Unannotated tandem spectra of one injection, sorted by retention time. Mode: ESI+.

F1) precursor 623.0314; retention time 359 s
289.932 44
331.944 73
351.951 64
393.965 158
413.970 118
415.967 106
455.983 124
457.979 52
475.989 168
477.986 297
540.004 802
541.008 72
558.015 242
623.032 999

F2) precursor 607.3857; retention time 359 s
89.030 7
133.062 14
144.054 7
166.070 6
177.092 7
188.083 6
604.378 15
604.880 12
605.381 9
607.385 999

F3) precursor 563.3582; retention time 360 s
89.031 12
133.062 20
177.092 11
560.349 23
560.852 16
561.351 8
561.391 5
563.357 999

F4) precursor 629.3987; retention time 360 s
133.063 8
150.070 12
177.092 11
188.083 8
333.179 7
563.355 19
563.864 12
592.379 32
592.886 10
593.385 9
626.396 13
626.893 11
627.393 18
629.399 999

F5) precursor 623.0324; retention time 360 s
289.929 52
331.942 79
351.952 67
393.964 164
413.971 99
415.967 104
455.984 133
475.990 158
477.986 300
540.004 774
541.007 92
558.015 294
585.871 44
623.032 999

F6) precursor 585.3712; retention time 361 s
89.030 11
133.063 16
144.054 7
177.090 8
490.335 6
558.018 8
582.359 20
582.863 12
583.372 10
583.423 7
583.861 7
585.371 999

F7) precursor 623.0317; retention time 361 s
289.930 59
331.944 73
351.952 71
393.963 151
413.971 104
415.965 84
455.982 145
457.980 40
475.991 154
477.985 290
540.004 815
541.006 91
558.016 267
623.032 999

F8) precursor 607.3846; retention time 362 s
89.030 10
133.061 22
144.055 15
177.092 16
188.084 13
241.112 10
333.178 12
570.363 50
570.863 25
604.369 12
604.428 10
604.876 10
605.387 29
607.385 999

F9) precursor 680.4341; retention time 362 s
85.071 7
89.031 7
133.061 13
177.092 7
614.395 5
614.895 6
677.422 9
677.931 9
678.495 8
680.434 999

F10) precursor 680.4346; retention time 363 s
85.071 6
89.031 9
133.061 17
177.093 6
199.186 6
614.384 6
614.890 6
651.412 5
677.423 7
677.929 10
678.452 5
680.433 999

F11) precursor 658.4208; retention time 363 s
133.062 12
177.092 5
655.411 9
655.915 7
656.413 7
658.420 999

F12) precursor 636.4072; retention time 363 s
85.071 6
89.031 7
133.061 11
633.395 12
633.899 9
636.406 999

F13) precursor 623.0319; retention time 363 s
289.931 45
331.943 88
351.951 58
393.963 178
413.970 78
415.966 95
455.983 142
457.981 50
475.989 148
477.985 265
540.004 741
541.007 88
558.014 258
623.032 999

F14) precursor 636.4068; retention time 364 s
85.071 5
89.031 10
105.043 9
133.062 16
177.094 8
633.395 11
633.899 11
634.399 7
636.406 999

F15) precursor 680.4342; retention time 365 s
89.030 5
105.042 7
133.062 7
614.392 5
644.355 23
644.857 24
645.356 10
677.424 11
677.927 6
680.434 999

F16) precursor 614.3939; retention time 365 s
85.072 6
89.031 10
105.044 13
133.061 25
177.093 15
611.383 10
611.880 8
612.389 6
612.716 5
614.392 999

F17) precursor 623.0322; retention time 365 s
105.042 51
331.943 88
351.951 54
393.963 166
413.970 115
415.966 100
455.982 138
457.979 49
475.989 164
477.986 261
540.004 767
541.007 90
558.016 230
623.032 999

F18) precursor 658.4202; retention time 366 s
89.031 6
105.042 21
133.062 12
166.070 5
177.092 8
622.341 25
622.844 17
623.338 7
655.411 18
655.914 6
656.419 8
658.421 999

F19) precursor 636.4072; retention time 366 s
85.072 7
105.043 30
133.062 14
177.091 7
485.297 5
621.395 6
633.395 13
633.898 6
636.407 999

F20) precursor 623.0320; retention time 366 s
289.932 48
331.944 94
351.952 70
393.964 184
413.971 96
415.966 115
455.982 140
457.979 48
475.992 152
477.985 304
540.004 833
541.006 85
558.015 285
623.032 999

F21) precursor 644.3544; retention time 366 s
89.029 15
105.043 81
133.061 18
165.068 17
221.137 27
375.190 16
549.357 32
550.358 20
614.392 18
641.346 27
641.418 96
641.842 16
642.415 54
644.354 999

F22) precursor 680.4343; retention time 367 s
85.071 6
105.044 13
133.063 6
614.394 8
644.354 46
644.854 49
645.359 16
677.426 9
677.494 8
677.934 6
678.445 10
680.434 999

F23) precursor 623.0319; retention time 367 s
289.932 64
331.944 120
351.951 70
393.964 199
413.971 119
415.966 118
455.983 179
457.979 55
475.990 203
477.985 341
540.004 905
541.005 105
558.015 294
623.032 999

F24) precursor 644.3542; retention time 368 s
105.043 60
133.062 25
165.070 31
209.114 22
221.137 44
549.356 80
550.357 38
641.348 38
641.417 155
641.850 22
642.063 61
642.414 118
642.738 44
644.354 999

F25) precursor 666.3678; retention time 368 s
85.071 19
89.031 19
105.043 49
622.032 60
636.908 21
642.059 44
642.399 68
663.358 33
663.465 58
663.876 19
664.426 23
664.468 25
664.844 19
666.368 999

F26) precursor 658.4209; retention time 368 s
105.044 12
133.062 13
341.199 13
612.715 10
613.718 10
622.343 31
622.842 11
655.397 37
655.915 24
656.395 18
656.451 17
656.504 18
656.742 106
658.420 999

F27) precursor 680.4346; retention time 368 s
89.029 19
133.063 18
177.093 16
184.054 15
486.798 15
613.382 19
644.350 86
644.852 56
656.730 23
657.076 21
677.435 24
677.500 21
678.485 20
680.434 999

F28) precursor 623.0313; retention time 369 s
289.930 49
331.943 90
351.950 66
393.963 160
413.969 114
415.966 110
455.983 149
457.979 56
475.988 154
477.986 291
540.003 828
541.006 90
558.015 281
623.032 999

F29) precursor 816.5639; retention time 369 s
154.136 126
169.150 58
196.115 372
197.117 75
197.147 81
225.143 365
338.234 999
339.237 199
451.323 959
452.326 277
453.327 49
564.411 786
565.412 291
566.417 61

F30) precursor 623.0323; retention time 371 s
289.930 56
331.944 94
351.950 74
393.964 205
413.973 106
415.965 122
455.982 152
457.979 48
475.989 184
477.985 307
540.004 865
541.006 94
558.016 284
623.032 999

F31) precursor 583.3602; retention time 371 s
124.054 13
141.141 12
144.054 13
166.068 12
177.092 12
189.086 9
489.334 9
539.337 10
539.673 10
558.013 9
580.495 11
581.355 96
581.685 56
583.358 999

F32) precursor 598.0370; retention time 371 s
85.071 18
89.031 17
133.060 28
166.068 17
177.091 12
503.241 18
521.251 15
553.282 15
554.013 26
554.345 26
565.248 18
596.027 48
596.367 79
598.034 999

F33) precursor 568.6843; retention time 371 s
89.032 17
133.062 28
144.054 18
177.092 19
199.077 11
221.121 10
243.108 9
277.083 13
548.525 9
549.339 7
566.457 13
566.677 89
567.010 64
568.683 999

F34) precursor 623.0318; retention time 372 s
289.931 65
331.944 109
351.951 72
393.964 198
413.972 134
415.967 114
455.983 177
457.978 57
475.990 209
477.986 357
540.004 891
541.006 91
558.015 294
623.032 999

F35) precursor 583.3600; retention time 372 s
89.031 15
124.058 10
133.061 20
144.055 26
166.069 13
177.095 18
199.075 7
453.353 10
558.016 7
569.312 7
581.354 99
581.689 76
583.359 999

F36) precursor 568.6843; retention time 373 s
71.054 8
89.031 15
102.039 10
117.065 9
131.046 9
133.062 21
144.052 13
177.093 20
221.120 11
226.933 11
453.344 8
566.677 89
567.012 72
568.683 999

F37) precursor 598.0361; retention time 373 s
89.030 18
133.062 20
144.059 16
221.126 14
503.247 16
553.272 30
554.012 16
554.677 13
559.330 13
565.245 22
595.419 14
596.028 65
596.362 55
598.036 999

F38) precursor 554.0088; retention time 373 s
85.071 55
89.029 48
133.063 31
166.069 38
177.093 34
188.084 23
199.080 22
356.834 19
421.245 21
424.858 20
511.205 20
552.004 110
552.339 122
554.008 999

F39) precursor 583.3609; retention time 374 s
85.072 18
89.030 18
133.058 18
147.095 14
158.944 11
177.096 13
188.086 13
257.232 12
293.708 19
558.021 10
581.239 13
581.357 71
581.688 64
583.359 999

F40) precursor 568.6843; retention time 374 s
85.068 25
89.032 26
102.038 19
133.062 25
144.054 26
158.942 20
166.069 20
177.094 28
226.939 18
366.879 17
547.641 19
566.676 106
567.017 65
568.683 999

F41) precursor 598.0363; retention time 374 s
133.063 35
191.120 26
200.935 24
203.122 22
324.879 26
503.244 51
504.238 22
553.286 24
554.006 35
554.284 34
565.246 52
596.028 110
596.363 36
598.033 999

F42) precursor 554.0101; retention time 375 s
177.094 77
200.070 76
226.931 55
494.591 59
551.322 81
554.012 999

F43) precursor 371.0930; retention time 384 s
73.015 141
167.035 94
169.012 109
266.985 521
267.985 176
268.966 353
281.037 142
283.017 142
284.997 999
285.998 208
286.993 137
299.049 328
303.010 121
355.057 187

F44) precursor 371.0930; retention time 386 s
73.016 191
149.023 91
167.036 82
266.986 489
267.986 105
268.966 317
281.040 174
283.022 189
284.998 999
285.996 215
286.997 125
299.049 351
300.050 87
355.057 103

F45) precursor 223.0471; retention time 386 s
91.030 41
169.012 77
190.983 794
191.980 94
192.982 62
196.958 98
207.014 800
208.016 108
208.994 999
209.997 135
210.993 80

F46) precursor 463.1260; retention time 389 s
149.021 81
207.014 216
223.047 581
224.048 106
225.027 775
226.027 145
281.037 375
282.038 99
285.000 110
299.050 999
300.051 265
301.049 160
355.060 107
460.394 91

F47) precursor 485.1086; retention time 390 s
355.282 24
485.109 999

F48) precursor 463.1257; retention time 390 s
207.016 169
223.047 716
224.048 197
225.028 931
226.027 124
281.038 402
282.040 147
283.024 97
284.998 193
299.049 999
300.051 272
301.049 173
355.057 113
460.397 154

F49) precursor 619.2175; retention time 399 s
331.944 102
393.963 178
413.969 136
415.969 122
455.984 174
457.979 97
472.222 101
475.989 240
477.986 368
532.209 131
540.005 999
541.005 91
558.017 274
619.220 93

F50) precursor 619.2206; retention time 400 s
331.943 99
351.950 95
393.963 192
413.971 118
415.967 138
455.984 181
474.236 105
475.990 229
477.986 377
532.210 101
534.223 143
540.004 999
558.014 314
619.217 89

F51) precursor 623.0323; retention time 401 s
289.931 78
331.945 107
351.951 86
393.964 182
413.971 104
415.965 115
455.982 139
475.989 204
477.985 325
534.225 78
540.004 821
541.007 96
558.015 293
623.031 999

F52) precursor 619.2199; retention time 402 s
289.931 79
329.949 56
331.944 96
351.952 93
393.964 213
413.970 108
415.967 123
455.982 193
457.979 59
475.989 182
477.985 379
540.004 999
541.006 102
558.015 299

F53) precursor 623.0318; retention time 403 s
289.932 52
331.944 110
351.951 58
393.963 205
413.972 130
415.966 112
455.983 150
457.979 54
475.990 187
477.986 340
540.004 869
541.006 103
558.015 289
623.032 999

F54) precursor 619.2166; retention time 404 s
289.932 47
331.944 114
351.950 69
393.964 190
395.960 46
413.970 140
415.966 124
455.982 203
457.978 62
475.991 227
477.985 364
540.004 999
541.005 87
558.015 333

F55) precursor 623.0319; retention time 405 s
289.931 49
331.944 77
351.951 75
393.963 178
413.970 119
415.966 121
455.982 177
457.978 56
475.989 178
477.985 300
540.003 810
541.007 83
558.014 246
623.032 999

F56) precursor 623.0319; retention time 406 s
289.932 45
331.944 91
351.951 63
393.963 179
413.969 122
415.966 99
455.984 166
457.978 49
475.989 153
477.985 310
540.004 838
541.007 90
558.015 287
623.031 999

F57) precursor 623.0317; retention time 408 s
289.931 54
331.943 96
351.952 73
353.946 42
393.964 166
413.970 121
415.966 117
455.982 143
475.990 186
477.986 327
540.004 875
541.006 106
558.014 252
623.031 999

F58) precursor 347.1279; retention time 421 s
105.043 623
119.059 494
131.061 579
145.078 551
155.064 500
157.080 584
159.095 864
169.080 999
183.097 531
197.113 647
211.130 970
225.148 569
267.198 534
347.128 481

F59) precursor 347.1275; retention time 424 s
105.044 446
131.061 585
143.063 527
145.077 815
157.079 571
159.095 530
169.081 627
183.098 819
185.113 647
197.113 710
211.131 724
225.147 923
267.198 773
347.126 999

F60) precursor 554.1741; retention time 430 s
223.047 821
224.048 189
225.027 444
266.986 170
281.039 231
284.997 423
285.999 108
299.050 623
300.051 149
301.047 96
355.061 999
356.062 353
357.059 214
371.092 191

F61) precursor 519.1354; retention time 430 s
147.043 142
149.022 361
167.035 312
225.027 116
239.080 109
281.038 380
282.041 122
299.050 999
300.051 205
301.048 153
326.955 112
344.967 302
359.019 97
415.031 119

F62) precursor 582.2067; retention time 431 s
136.977 161
149.023 286
223.047 908
225.025 323
281.038 370
284.995 377
299.052 832
300.051 318
301.051 173
344.965 179
355.060 999
356.059 445
371.093 350
541.112 192

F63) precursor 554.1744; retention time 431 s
207.015 131
223.047 878
224.048 181
225.027 500
266.986 167
281.039 253
284.997 515
285.997 141
299.050 726
300.051 185
355.061 999
356.062 309
357.059 215
371.093 164

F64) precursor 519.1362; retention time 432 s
73.016 84
147.042 149
149.022 314
167.035 376
225.027 156
281.039 312
282.039 97
299.050 999
300.051 342
301.049 149
326.958 102
344.967 240
359.019 105
415.029 98

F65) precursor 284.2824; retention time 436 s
88.051 50
95.056 56
97.034 66
97.077 46
105.043 52
117.936 47
119.062 62
240.254 145
284.284 999

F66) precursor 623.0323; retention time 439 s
289.930 62
331.944 95
351.950 59
393.964 187
413.971 129
415.965 129
455.983 169
457.980 52
475.988 192
477.986 338
540.004 871
541.007 98
558.015 271
623.031 999

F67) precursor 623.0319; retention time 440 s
331.944 101
351.951 58
353.948 45
393.963 183
413.970 92
415.966 104
455.982 132
457.979 45
475.990 191
477.984 303
540.004 858
541.006 97
558.014 244
623.032 999

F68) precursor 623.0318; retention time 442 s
289.932 56
331.944 92
351.951 84
393.963 170
413.970 113
415.966 108
455.983 146
457.981 52
475.990 178
477.985 306
540.004 860
541.006 99
558.015 286
623.032 999

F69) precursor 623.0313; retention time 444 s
289.931 70
331.943 102
351.952 70
393.964 175
413.971 131
415.966 123
455.983 156
457.980 58
475.990 199
477.985 346
540.004 883
541.007 88
558.015 296
623.032 999

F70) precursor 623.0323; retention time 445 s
289.932 54
331.945 98
351.952 74
393.964 187
413.971 104
415.967 122
455.982 164
457.981 66
475.990 180
477.985 321
540.005 931
541.006 86
558.015 293
623.032 999

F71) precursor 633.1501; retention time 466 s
223.048 11
224.047 6
225.046 6
284.999 6
299.051 7
301.047 6
355.059 14
356.062 7
357.059 27
358.062 6
373.090 5
431.081 6
633.150 999

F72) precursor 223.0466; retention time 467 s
132.989 41
151.000 42
189.002 56
190.983 690
191.982 101
192.982 69
196.954 42
207.015 718
208.014 89
208.994 999
209.994 168
210.991 69
214.969 57

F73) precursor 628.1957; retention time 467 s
223.047 466
224.048 110
225.027 227
266.985 105
281.038 129
284.997 371
299.050 420
300.051 120
355.061 999
356.061 321
357.060 166
359.020 227
371.094 229
429.083 108

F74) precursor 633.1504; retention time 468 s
223.047 19
224.047 8
225.041 11
284.998 12
286.995 12
299.051 12
300.050 8
301.047 13
355.061 21
356.061 19
357.059 39
358.060 11
361.018 8
633.150 999

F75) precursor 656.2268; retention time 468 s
223.046 265
284.997 320
299.050 270
300.051 118
355.061 999
356.061 348
357.060 186
359.018 164
371.094 253
373.088 128
429.085 134
467.096 203
541.114 129
542.122 120

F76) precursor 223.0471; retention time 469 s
73.015 41
151.001 45
169.014 64
189.002 44
190.982 699
191.982 89
192.980 55
196.957 47
207.015 795
208.015 115
208.994 999
209.994 144
210.991 77
214.968 44

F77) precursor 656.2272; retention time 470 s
211.001 220
223.046 289
285.001 325
286.997 116
299.049 219
300.048 106
355.059 999
356.062 415
357.056 341
359.020 318
371.089 149
467.101 196
469.096 156
541.113 206

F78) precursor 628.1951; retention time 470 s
223.047 473
224.048 89
225.027 287
266.985 123
281.038 140
284.997 440
285.996 94
299.050 453
300.051 132
355.061 999
356.062 321
357.060 228
359.019 264
371.092 149

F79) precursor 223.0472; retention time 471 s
73.015 104
151.002 71
169.015 70
189.004 63
190.982 579
191.984 108
192.981 49
207.014 999
208.015 163
208.994 890
209.995 122
210.992 62

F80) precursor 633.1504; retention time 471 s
223.045 7
224.051 5
225.037 8
284.997 5
286.995 5
299.056 9
301.045 6
355.060 11
356.062 7
357.059 22
358.061 6
361.014 6
633.150 999

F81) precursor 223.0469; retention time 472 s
96.909 74
137.939 70
189.003 72
190.982 682
191.205 66
191.979 143
196.958 80
207.015 795
208.013 70
208.994 999
209.995 226
210.969 94

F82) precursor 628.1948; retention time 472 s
223.046 628
225.026 255
281.038 151
284.998 380
285.997 138
299.050 426
300.053 140
301.048 138
355.061 999
356.062 486
357.059 138
359.020 174
371.093 201
625.034 131

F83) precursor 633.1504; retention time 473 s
184.871 14
223.046 8
225.043 6
286.991 5
294.858 5
299.051 5
300.050 8
355.061 7
357.061 12
358.062 7
633.149 999

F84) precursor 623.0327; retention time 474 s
269.924 48
289.932 62
331.944 118
351.953 64
393.963 200
413.970 132
415.968 105
455.982 183
475.990 199
477.985 322
540.004 930
541.007 85
558.015 312
623.032 999

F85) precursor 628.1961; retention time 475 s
184.869 205
223.048 617
225.026 416
226.943 185
266.987 278
284.999 525
299.049 712
300.050 178
355.063 999
356.063 475
357.062 203
359.020 428
373.081 274
625.032 590

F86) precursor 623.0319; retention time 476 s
289.932 65
331.943 84
351.952 66
393.964 186
413.970 106
415.965 98
455.983 143
457.979 55
475.988 162
477.985 323
540.004 826
541.008 88
558.014 263
623.032 999

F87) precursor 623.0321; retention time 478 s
289.931 53
331.944 97
351.948 65
393.964 208
413.971 131
415.967 96
455.982 166
457.981 64
475.990 199
477.985 317
540.004 877
541.005 90
558.015 308
623.032 999

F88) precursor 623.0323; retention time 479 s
289.931 59
331.944 91
351.951 70
393.963 209
413.970 139
415.966 123
455.984 199
457.978 62
475.990 214
477.986 321
540.003 923
541.007 96
558.015 285
623.031 999

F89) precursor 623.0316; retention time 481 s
289.931 50
331.946 95
351.950 52
393.963 162
413.970 112
415.966 99
455.983 160
457.978 46
475.989 168
477.985 283
540.003 847
541.008 77
558.015 272
623.032 999

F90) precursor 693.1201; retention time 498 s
107.941 19
158.945 16
184.869 26
226.934 18
284.804 68
285.804 22
346.783 20
352.793 57
603.259 21
693.118 999

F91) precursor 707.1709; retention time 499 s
184.869 16
200.935 11
284.803 6
300.055 7
301.048 9
342.766 7
343.003 6
355.063 22
356.061 19
357.058 20
431.079 6
446.712 7
705.134 5
707.170 999

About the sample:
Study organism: Rivulariaceae
Acquired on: maXis
Method: C18 reversed phase LC-MS/MS, maXis Q-TOF, ESI
Project: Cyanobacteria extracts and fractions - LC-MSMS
